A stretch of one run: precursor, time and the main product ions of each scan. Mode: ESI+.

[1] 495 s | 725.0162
LARGE (20-100%): 81.032, 87.045, 117.089, 166.124, 175.132, 215.141, 233.175, 313.202, 337.100, 640.937, 679.449, 721.496, 721.568, 722.584

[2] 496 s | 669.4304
LARGE (20-100%): 666.952, 667.455, 669.429
SMALL (0-20%): 81.029, 87.042, 99.082, 115.076, 229.146, 258.166, 283.259, 365.140, 615.448, 646.426, 666.612

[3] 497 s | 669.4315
LARGE (20-100%): 87.043, 666.957, 667.459, 669.432
SMALL (0-20%): 81.030, 101.099, 145.083, 200.123, 218.917, 229.143, 258.161, 287.184, 666.716, 667.681

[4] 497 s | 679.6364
LARGE (20-100%): 337.104, 365.135
SMALL (0-20%): 338.107, 365.064, 366.137, 367.146, 381.387, 397.374, 536.537, 661.622, 662.628, 676.413, 677.413, 679.633

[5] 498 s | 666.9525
LARGE (20-100%): 87.043, 646.430, 663.561, 666.951
SMALL (0-20%): 81.031, 145.087, 200.118, 203.129, 258.163, 287.185, 663.418, 663.458, 664.486, 664.978

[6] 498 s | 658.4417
LARGE (20-100%): 87.043, 203.126
SMALL (0-20%): 81.029, 88.048, 117.075, 145.086, 175.131, 200.120, 205.132, 229.141, 258.161, 309.280, 487.698, 654.924

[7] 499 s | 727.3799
LARGE (20-100%): 337.104, 338.108
SMALL (0-20%): 115.072, 117.091, 175.132, 339.109, 413.263, 505.342, 725.493, 725.840

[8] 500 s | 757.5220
LARGE (20-100%): 117.089, 365.132, 757.521
SMALL (0-20%): 175.130, 176.139, 186.124, 215.148, 337.115, 366.138, 413.264, 623.518, 755.043, 755.543, 755.610

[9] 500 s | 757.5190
LARGE (20-100%): 365.136, 757.521
SMALL (0-20%): 117.089, 186.124, 233.182, 244.166, 273.189, 337.101, 360.250, 366.136, 367.141, 563.410, 755.044, 755.540

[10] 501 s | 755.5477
LARGE (20-100%): 175.134, 215.147, 337.101, 365.137, 366.142, 755.543
SMALL (0-20%): 81.029, 117.090, 161.123, 212.155, 270.712, 273.184, 621.417, 754.038

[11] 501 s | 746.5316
LARGE (20-100%): 117.089, 175.133, 186.123, 233.175, 244.164, 467.312, 563.380, 743.530, 744.736, 744.844
SMALL (0-20%): 101.094, 215.144, 291.217, 302.207

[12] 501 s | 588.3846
LARGE (20-100%): 588.381
SMALL (0-20%): 81.030, 99.079, 137.106, 157.120, 177.119, 243.839, 244.166, 447.738, 525.060, 565.379, 581.000, 585.911, 586.396

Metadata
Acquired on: maXis
Study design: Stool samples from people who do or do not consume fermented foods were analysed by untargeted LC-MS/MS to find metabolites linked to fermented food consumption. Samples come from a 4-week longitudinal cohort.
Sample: run type: blank
Dataset: Danone fermentation study
